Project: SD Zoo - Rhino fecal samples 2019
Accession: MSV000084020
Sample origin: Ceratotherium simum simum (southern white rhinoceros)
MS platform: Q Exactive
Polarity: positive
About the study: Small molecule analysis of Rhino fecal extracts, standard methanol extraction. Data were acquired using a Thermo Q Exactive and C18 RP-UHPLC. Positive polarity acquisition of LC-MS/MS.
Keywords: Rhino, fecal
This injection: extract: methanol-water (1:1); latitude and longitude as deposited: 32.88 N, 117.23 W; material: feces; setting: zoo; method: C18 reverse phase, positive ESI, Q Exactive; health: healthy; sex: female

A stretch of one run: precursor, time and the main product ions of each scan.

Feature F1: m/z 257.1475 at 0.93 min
strong (>30%): 140.068
medium (5-30%): 155.990

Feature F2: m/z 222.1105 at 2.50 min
strong (>30%): 222.110
medium (5-30%): 93.070 135.116 137.095 149.132 159.116 163.075 177.127 205.121
weak (<5%): 70.102 74.956 119.963 128.960

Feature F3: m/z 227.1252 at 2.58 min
strong (>30%): 199.087 227.125
medium (5-30%): 90.977 163.147 197.778
weak (<5%): 89.126

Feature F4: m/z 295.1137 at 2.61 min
strong (>30%): 295.113
medium (5-30%): 124.076 128.847 207.098 237.111
weak (<5%): 56.054 83.953 157.064

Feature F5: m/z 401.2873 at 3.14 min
strong (>30%): 401.287
weak (<5%): 59.049 105.987 115.939 248.152 270.245

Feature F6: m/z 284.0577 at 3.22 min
strong (>30%): 225.091 261.042 267.102
medium (5-30%): 107.049 145.065 179.086 187.005 207.080 221.096 225.021 239.106 243.031 249.091 262.045

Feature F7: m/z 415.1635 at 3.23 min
strong (>30%): 245.070 263.080
medium (5-30%): 227.059 415.163
weak (<5%): 209.048 246.072 264.084

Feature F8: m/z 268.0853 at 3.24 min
strong (>30%): 227.059 245.070 263.080
medium (5-30%): 107.049 171.033 189.043 209.048 221.096 249.091
weak (<5%): 95.049 145.065 173.060 225.090 246.072

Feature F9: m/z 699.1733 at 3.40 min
strong (>30%): 325.075 343.085 369.064 387.075
medium (5-30%): 249.043 267.054 370.068 388.080 587.124 623.866
weak (<5%): 96.954

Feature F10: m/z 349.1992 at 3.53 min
strong (>30%): 349.198
medium (5-30%): 51.992 121.015 173.969 295.096 318.083

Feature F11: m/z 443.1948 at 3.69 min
strong (>30%): 259.085 277.096
medium (5-30%): 241.074 260.089 443.194
weak (<5%): 118.086 160.097 223.064 278.099 302.195

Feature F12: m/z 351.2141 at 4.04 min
strong (>30%): 351.214
weak (<5%): 89.021 123.042 139.920 333.203

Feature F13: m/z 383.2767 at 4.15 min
strong (>30%): 383.279
weak (<5%): 64.001 71.890 123.042 138.915 139.954 150.180 155.065 184.001 198.065 295.347 355.087

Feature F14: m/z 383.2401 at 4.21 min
strong (>30%): 383.239
medium (5-30%): 52.696 95.303 121.424 130.773 150.451 225.763 339.547 377.600

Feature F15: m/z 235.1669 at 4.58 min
strong (>30%): 235.167
medium (5-30%): 56.965 67.055 79.054 81.070 84.960 93.069 107.085 107.853 113.031 171.032 189.043 212.944

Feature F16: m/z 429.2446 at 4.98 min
strong (>30%): 133.064 429.245
medium (5-30%): 119.085 137.057 163.096 195.100 293.112 371.240
weak (<5%): 87.043

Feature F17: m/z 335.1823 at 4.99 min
strong (>30%): 335.182
weak (<5%): 59.948 98.851 165.207

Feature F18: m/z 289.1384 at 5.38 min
strong (>30%): 90.977 289.139
medium (5-30%): 220.935
weak (<5%): 51.928 79.055 81.070 93.978

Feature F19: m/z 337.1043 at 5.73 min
strong (>30%): 337.104
medium (5-30%): 64.978 113.894 309.314
weak (<5%): 50.897 211.033

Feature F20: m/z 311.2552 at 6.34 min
strong (>30%): 123.042 237.110 311.256
medium (5-30%): 81.070 84.922 86.113 88.083 112.043 123.852 165.052 179.068 181.083 193.084 278.259

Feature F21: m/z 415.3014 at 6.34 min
strong (>30%): 115.036 415.303
medium (5-30%): 119.086
weak (<5%): 66.034 68.957 87.909 167.203

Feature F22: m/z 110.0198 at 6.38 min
strong (>30%): 87.004
medium (5-30%): 67.054 77.999 88.004 96.009
weak (<5%): 72.937 79.054 81.070 90.948 97.009

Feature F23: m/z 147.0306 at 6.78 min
strong (>30%): 123.964 124.015
medium (5-30%): 64.928 122.019 142.025
weak (<5%): 97.008 105.954 119.085 147.031

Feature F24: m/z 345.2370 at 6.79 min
strong (>30%): 345.237
medium (5-30%): 80.948 90.977 135.116

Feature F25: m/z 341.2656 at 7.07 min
strong (>30%): 341.266
medium (5-30%): 123.042 209.079
weak (<5%): 51.945 95.085 137.058 166.203 267.121

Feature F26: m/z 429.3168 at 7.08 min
strong (>30%): 429.318
medium (5-30%): 95.895 123.041 252.076 277.750 314.952
weak (<5%): 51.943

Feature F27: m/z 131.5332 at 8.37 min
strong (>30%): 88.004 97.009
medium (5-30%): 62.929 87.004 89.002 91.029 98.007 106.015 113.964 115.964 116.972 117.959 121.966
weak (<5%): 78.999

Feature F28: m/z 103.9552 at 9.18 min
strong (>30%): 62.929
medium (5-30%): 58.065
weak (<5%): 50.054 74.894

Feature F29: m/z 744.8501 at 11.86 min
strong (>30%): 64.978 200.952
medium (5-30%): 90.977 226.950 336.929 404.917
weak (<5%): 179.823 188.867 191.801
